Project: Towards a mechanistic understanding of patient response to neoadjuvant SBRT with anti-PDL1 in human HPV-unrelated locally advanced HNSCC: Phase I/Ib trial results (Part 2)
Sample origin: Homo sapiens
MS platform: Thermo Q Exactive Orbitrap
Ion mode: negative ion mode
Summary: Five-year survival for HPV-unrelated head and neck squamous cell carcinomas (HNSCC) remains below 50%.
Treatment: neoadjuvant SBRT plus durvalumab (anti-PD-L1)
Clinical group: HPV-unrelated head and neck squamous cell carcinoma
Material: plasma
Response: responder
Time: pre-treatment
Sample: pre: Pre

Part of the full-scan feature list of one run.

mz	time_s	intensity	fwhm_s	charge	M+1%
144.039	136	6.7e4	20	-	-
172.051	136	6.2e4	17	-	-
149.034	136	5.5e4	14	-	-
133.003	136	4.4e4	12	-	-
143.024	136	4.3e4	15	-	-
250.048	136	4.0e4	8	-	-
210.065	136	3.7e4	8	-	-
212.021	136	3.4e4	5	-	-
195.054	136	3.1e4	9	-	-
215.057	136	2.8e4	5	-	-
211.062	136	2.8e4	9	-	-
166.040	136	2.2e4	5	-	-
114.008	138	1.1e5	3	-	-
185.154	138	7.1e4	2	-	-
243.100	138	2.1e4	2	-	-
117.032	138	1.9e4	8	-	-
172.014	138	1.7e4	5	-	-
467.286	138	9.6e4	21	-	-
223.170	138	9.6e4	1	-	-
117.044	138	3.1e4	24	-	-
127.015	138	2.5e4	13	-	-
185.070	138	2.3e4	6	-	-
367.261	139	2.4e4	2	-	-
154.027	139	1.0e5	5	-	-
210.065	139	2.4e4	11	-	-
830.592	140	2.7e4	4	-	-
187.081	140	2.7e4	12	-	-
211.049	140	2.6e4	5	-	-
275.080	140	2.6e4	10	-	-
407.265	140	2.5e4	8	-	-
148.070	140	2.5e4	2	-	-
122.071	140	2.4e4	7	-	-
844.606	140	2.3e4	4	-	-
206.031	140	2.2e4	3	-	-
150.041	140	2.2e4	2	-	-
277.095	140	2.1e4	5	-	-
232.037	140	2.0e4	8	-	-
178.049	140	2.0e4	9	-	-
157.027	140	2.6e4	8	-	-
88.005	141	1.9e4	3	-	-
256.059	142	1.7e4	6	-	-
154.027	142	8.6e4	2	-	-
468.288	142	2.5e4	11	-	-
195.054	142	1.9e4	4	-	-
260.069	143	2.3e4	9	-	-
278.079	143	1.9e4	4	-	-
297.047	143	1.4e5	2	-	-
299.259	143	3.4e4	4	-	-
168.019	144	1.8e4	14	-	-
129.045	144	1.8e4	14	-	-
175.049	144	1.7e4	7	-	-
134.011	144	1.5e4	6	-	-
172.014	145	1.8e4	11	-	-
154.027	146	8.0e4	5	-	-
152.009	146	2.3e4	5	-	-
228.064	146	1.9e4	10	-	-
176.093	146	1.9e4	2	-	-
182.034	146	1.8e4	9	-	-
122.054	146	1.8e4	12	-	-
186.053	146	1.6e4	6	-	-
236.057	146	1.5e4	7	-	-
134.893	146	1.4e5	3	-	-
297.243	146	7.4e4	5	-	-
136.890	146	5.3e4	2	-	-
500.278	146	3.8e4	2	-	-
112.987	146	3.5e4	15	-	-
803.564	146	2.7e4	22	-	-
377.289	146	2.5e4	8	-	-
127.016	146	2.4e4	9	-	-
178.036	146	2.3e4	7	-	-
174.049	146	2.2e4	4	-	-
215.104	146	2.2e4	9	-	-
148.070	146	2.1e4	11	-	-
139.050	146	1.9e4	23	-	-
377.300	146	1.9e4	28	-	-
181.039	146	1.8e4	11	-	-
145.022	147	1.6e4	10	-	-
396.348	147	7.5e4	3	1	33
151.014	147	1.4e4	5	-	-
407.265	147	1.4e4	3	-	-
196.038	148	1.2e4	9	-	-
122.022	148	1.5e4	6	-	-
154.027	149	6.5e4	4	-	-
251.201	149	6.2e4	2	-	-
179.023	149	1.5e4	7	-	-
198.029	149	1.4e4	5	-	-
175.036	149	1.2e4	6	-	-
247.073	150	1.3e4	6	-	-
261.064	150	1.2e4	6	-	-
126.008	150	1.1e4	7	-	-
188.045	150	1.6e4	3	-	-
114.018	150	1.5e4	28	-	-
157.027	150	1.5e4	16	-	-
131.024	150	1.4e4	8	-	-
232.037	150	1.4e4	7	-	-
143.048	151	1.3e4	4	-	-
213.185	151	1.6e5	2	-	-
520.393	151	1.8e4	12	-	-
174.049	151	1.6e4	5	-	-
276.100	151	1.2e4	4	-	-
607.512	152	4.1e4	2	-	-
122.071	152	1.8e4	17	-	-
131.060	152	1.5e4	5	-	-
125.054	152	1.4e4	3	-	-
87.007	152	1.2e4	3	-	-
293.212	153	2.6e4	2	-	-
186.030	153	1.2e4	6	-	-
154.027	153	5.1e4	4	-	-
476.278	153	2.0e4	5	-	-
235.037	153	1.3e4	12	-	-
239.201	153	4.3e4	3	-	-
817.579	153	3.3e4	22	-	-
804.575	153	2.3e4	23	-	-
762.584	153	1.8e4	12	-	-
115.050	153	1.8e4	24	-	-
279.111	153	1.7e4	4	-	-
449.294	153	1.5e4	4	-	-
254.116	153	1.4e4	10	-	-
121.028	154	2.2e4	5	-	-
112.986	154	2.1e4	3	-	-
170.071	154	1.4e4	11	-	-
188.045	154	1.2e4	3	-	-
826.560	155	1.5e4	12	-	-
96.031	155	1.4e4	9	-	-
83.000	155	1.2e4	4	-	-
802.560	156	6.1e4	24	-	-
137.009	156	1.9e4	10	-	-
179.020	156	1.7e4	3	-	-
255.100	156	1.6e4	8	-	-
152.009	156	1.6e4	6	-	-
166.025	156	1.4e4	9	-	-
141.029	156	1.4e4	4	-	-
110.043	156	1.3e4	18	-	-
188.033	156	1.3e4	5	-	-
166.061	156	1.3e4	9	-	-
191.020	156	1.3e4	5	-	-
255.064	156	1.3e4	6	-	-
139.014	156	1.3e4	5	-	-
192.015	156	1.3e4	2	-	-
91.005	156	1.2e4	6	-	-
115.002	156	1.2e4	5	-	-
104.000	156	1.2e4	4	-	-
125.009	156	1.1e4	3	-	-
792.531	156	1.1e4	4	-	-
84.019	156	1.0e4	5	-	-
885.550	157	1.2e5	12	-	-
114.008	158	4.3e4	2	-	-
256.236	158	1.2e4	8	-	-
141.016	158	1.3e4	10	-	-
284.267	158	1.2e4	4	-	-
886.553	159	7.3e4	7	-	-
828.575	159	2.0e4	12	-	-
845.609	159	1.6e4	9	-	-
268.095	159	1.1e4	3	-	-
230.104	159	1.1e4	5	-	-
557.497	160	1.3e5	2	-	-
323.189	160	5.1e4	2	-	-
112.986	160	2.1e4	6	-	-
311.168	160	1.7e4	14	-	-
215.104	160	1.4e4	14	-	-
187.098	160	1.4e4	6	-	-
199.081	160	1.2e4	5	-	-
122.054	160	1.2e4	10	-	-
819.593	160	1.0e4	9	-	-
143.047	161	1.1e4	6	-	-
261.064	161	1.2e4	7	-	-
249.053	161	1.2e4	6	-	-
220.062	162	1.6e4	11	-	-
185.010	162	1.4e4	11	-	-
179.021	162	1.0e4	3	-	-
188.045	162	1.0e4	7	-	-
203.068	162	1.0e4	2	-	-
154.027	162	5.0e4	10	-	-
230.068	162	1.5e4	11	-	-
226.036	162	1.4e4	6	-	-
213.041	162	1.4e4	7	-	-
224.032	162	1.3e4	11	-	-
136.998	162	1.2e4	2	-	-
186.030	162	1.2e4	4	-	-
249.064	162	1.2e4	4	-	-
147.006	162	1.1e4	4	-	-
143.018	162	1.0e4	6	-	-
247.073	162	1.0e4	4	-	-
110.023	162	9.9e3	5	-	-
174.053	162	9.5e3	9	-	-
299.222	162	5.2e4	2	-	-
174.049	162	1.3e4	4	-	-
260.069	162	1.0e4	3	-	-
182.034	162	9.4e3	4	-	-
583.512	163	1.1e5	2	1	45
349.205	163	6.4e4	2	-	-
284.267	163	1.1e4	3	-	-
112.986	164	1.9e4	7	-	-
828.575	164	1.4e4	4	-	-
854.591	164	1.0e4	2	-	-
141.016	164	1.7e4	8	-	-
256.236	164	1.2e4	3	-	-
87.007	164	1.1e4	11	-	-
748.568	164	1.0e4	2	-	-
209.046	164	9.4e3	4	-	-
845.610	165	1.3e4	3	-	-
826.560	165	1.1e4	3	-	-
121.028	166	2.7e4	9	-	-
609.528	166	2.0e5	2	1	36
134.893	166	9.2e4	5	-	-
208.050	166	1.1e4	5	-	-
325.238	166	1.4e5	2	-	-
375.221	166	1.3e5	2	-	-
315.209	166	5.3e4	2	-	-
103.016	167	1.8e5	4	-	-
154.027	167	6.2e4	2	-	-
329.248	167	4.9e4	2	-	-
445.332	167	2.8e4	2	-	-
168.019	167	1.6e4	10	-	-
174.017	167	1.3e4	8	-	-
844.607	168	3.3e4	36	1	54
842.590	168	2.1e4	26	-	-
861.549	168	1.9e4	10	-	-
325.184	168	1.7e4	24	-	-
509.361	168	1.6e4	9	-	-
792.532	168	1.4e4	7	-	-
816.576	169	6.4e4	7	-	-
802.560	169	5.8e4	7	-	-
830.591	169	3.8e4	10	1	45
761.581	169	3.3e4	7	1	35
747.566	169	2.8e4	6	-	-
864.575	169	2.7e4	6	-	-
840.574	169	2.4e4	3	-	-
112.986	169	2.3e4	10	-	-
828.575	169	2.2e4	8	-	-
850.560	169	2.2e4	15	-	-
520.393	169	1.9e4	11	-	-
453.270	169	1.9e4	6	-	-
366.268	169	1.8e4	23	-	-
187.098	169	1.7e4	8	-	-
449.294	169	1.7e4	15	-	-
826.559	169	1.7e4	2	-	-
868.606	169	1.6e4	7	-	-
887.559	169	1.5e4	3	-	-
284.267	169	1.5e4	2	-	-
805.579	169	1.4e4	4	-	-
221.121	169	1.3e4	8	-	-
255.100	169	1.2e4	4	-	-
265.148	169	1.2e4	2	-	-
158.911	169	1.1e4	8	-	-
213.041	170	1.2e4	2	-	-
155.001	171	2.6e4	37	-	-
174.054	171	1.5e4	3	-	-
127.000	171	1.1e4	4	-	-
166.061	172	1.5e4	11	-	-
139.014	172	1.4e4	8	-	-
110.023	172	1.6e4	4	-	-
197.065	172	1.5e4	4	-	-
246.053	172	1.5e4	20	-	-
203.068	172	1.5e4	6	-	-
203.093	172	1.9e4	29	-	-
122.022	172	1.7e4	6	-	-
174.049	172	1.7e4	3	-	-
276.100	172	1.6e4	5	-	-
147.006	172	1.6e4	6	-	-
169.034	172	1.6e4	5	-	-
122.054	172	1.6e4	11	-	-
83.000	172	1.5e4	6	-	-
188.033	172	1.4e4	8	-	-
164.057	172	1.4e4	14	-	-
136.998	172	1.4e4	6	-	-
253.809	172	1.3e4	10	-	-
186.030	172	1.3e4	3	-	-
228.100	172	1.3e4	3	-	-
103.016	173	2.0e5	7	-	-
122.071	173	1.9e4	7	-	-
215.104	173	1.6e4	6	-	-
128.011	174	1.3e5	12	-	-
154.027	174	8.6e4	6	-	-
188.045	174	1.8e4	12	-	-
109.027	174	1.7e4	6	-	-
168.056	174	1.6e4	6	-	-
198.061	174	1.4e4	4	-	-
100.022	174	1.3e4	6	-	-
196.037	174	1.4e4	3	-	-
209.046	175	1.4e4	6	-	-
125.054	176	1.2e4	3	-	-
221.121	176	1.7e4	5	-	-
181.039	177	1.6e4	8	-	-
124.027	177	1.2e4	7	-	-
151.014	177	1.1e4	3	-	-
537.415	177	2.6e4	2	-	-
179.023	177	1.8e4	3	-	-
111.055	177	1.2e4	4	-	-
331.264	178	1.6e5	2	-	-
253.217	178	2.5e4	2	-	-
449.294	178	1.3e4	5	-	-
842.590	179	1.2e4	2	-	-
100.003	180	1.9e4	13	-	-
91.005	180	1.8e4	4	-	-
100.022	180	1.6e4	4	-	-
467.374	180	2.9e4	2	-	-
365.342	180	1.9e4	4	-	-
189.060	180	1.5e4	9	-	-
230.068	181	2.2e4	9	-	-
213.041	181	2.1e4	9	-	-
164.057	181	1.9e4	3	-	-
154.027	181	9.7e4	10	-	-
112.986	181	3.3e4	6	-	-
127.015	181	2.7e4	3	-	-
235.037	181	2.5e4	10	-	-
182.034	181	2.0e4	6	-	-
188.033	181	1.9e4	7	-	-
198.061	181	1.8e4	5	-	-
115.050	181	1.8e4	12	-	-
289.095	181	1.8e4	4	-	-
277.095	181	1.8e4	8	-	-
94.028	182	2.4e4	8	-	-
365.264	182	1.3e5	7	1	23
533.406	182	1.2e5	4	1	30
519.390	182	8.4e4	4	1	33
283.264	182	8.3e4	19	-	-
311.168	182	4.1e4	36	-	-
804.575	182	3.9e4	4	-	-
818.588	182	3.8e4	5	-	-
160.910	182	2.6e4	6	-	-
265.148	182	2.3e4	5	-	-
291.111	182	1.9e4	5	-	-
114.008	183	1.1e5	7	-	-
311.295	183	6.7e4	3	-	-
162.017	183	2.2e4	16	-	-
185.010	183	2.1e4	14	-	-
164.082	183	1.9e4	14	-	-
145.022	183	1.8e4	13	-	-
214.109	183	1.8e4	12	-	-
212.021	183	1.8e4	3	-	-
122.071	183	1.7e4	6	-	-
139.014	183	1.6e4	5	-	-
221.121	183	2.1e4	4	-	-
263.080	184	2.4e4	11	-	-
235.037	184	2.4e4	4	-	-
173.070	184	2.0e4	9	-	-
136.890	185	8.5e4	5	-	-
325.184	185	2.4e4	9	-	-
228.100	185	2.3e4	8	-	-
351.221	185	1.8e5	3	1	18
417.340	185	4.6e4	3	-	-
374.281	185	3.4e4	2	-	-
112.986	185	3.3e4	6	-	-
134.018	185	2.3e4	13	-	-
110.023	185	2.2e4	7	-	-
170.071	185	2.0e4	6	-	-
122.054	185	1.9e4	3	-	-
236.058	185	1.9e4	3	-	-
186.030	185	1.9e4	6	-	-
194.021	185	1.9e4	5	-	-
191.020	185	1.8e4	6	-	-
174.005	185	2.1e4	7	-	-
209.046	185	1.9e4	4	-	-
136.998	185	1.9e4	9	-	-
90.016	185	1.7e4	4	-	-
106.027	186	4.2e4	7	-	-
174.053	186	2.7e4	14	-	-
117.032	186	2.6e4	8	-	-
134.011	186	2.2e4	5	-	-
91.005	186	2.2e4	7	-	-
127.015	186	2.0e4	2	-	-
124.027	186	1.9e4	5	-	-
180.018	186	1.8e4	2	-	-
205.026	187	2.1e4	3	-	-
154.027	187	1.2e5	6	-	-
137.009	187	2.5e4	8	-	-
537.488	187	9.4e4	1	-	-
197.082	187	3.4e4	17	-	-
188.045	187	2.3e4	7	-	-
211.049	187	2.1e4	3	-	-
187.098	187	2.1e4	8	-	-
162.053	187	2.1e4	14	-	-
125.054	187	2.1e4	10	-	-
215.057	187	2.1e4	9	-	-
131.024	187	1.9e4	4	-	-
247.048	188	2.2e4	2	-	-
189.028	188	2.0e4	12	-	-
377.236	188	1.7e5	3	1	26
317.225	188	1.6e5	2	-	-
319.222	188	4.2e4	2	-	-
150.041	188	2.1e4	2	-	-
164.057	188	2.1e4	5	-	-
186.030	188	2.0e4	1	-	-
400.297	189	5.7e4	2	-	-
509.361	189	4.1e4	9	-	-
198.029	189	2.6e4	10	-	-
126.008	189	2.4e4	5	-	-
172.070	190	3.4e4	16	-	-
158.911	190	2.4e4	18	-	-
212.021	190	2.3e4	7	-	-
166.025	190	2.2e4	3	-	-
110.023	190	1.8e4	2	-	-
159.938	190	1.7e4	3	-	-
226.060	190	2.4e4	3	-	-
104.000	190	2.1e4	9	-	-
203.068	190	1.9e4	5	-	-
112.986	191	3.9e4	2	-	-
367.261	191	3.7e4	15	-	-
249.064	191	3.7e4	18	-	-
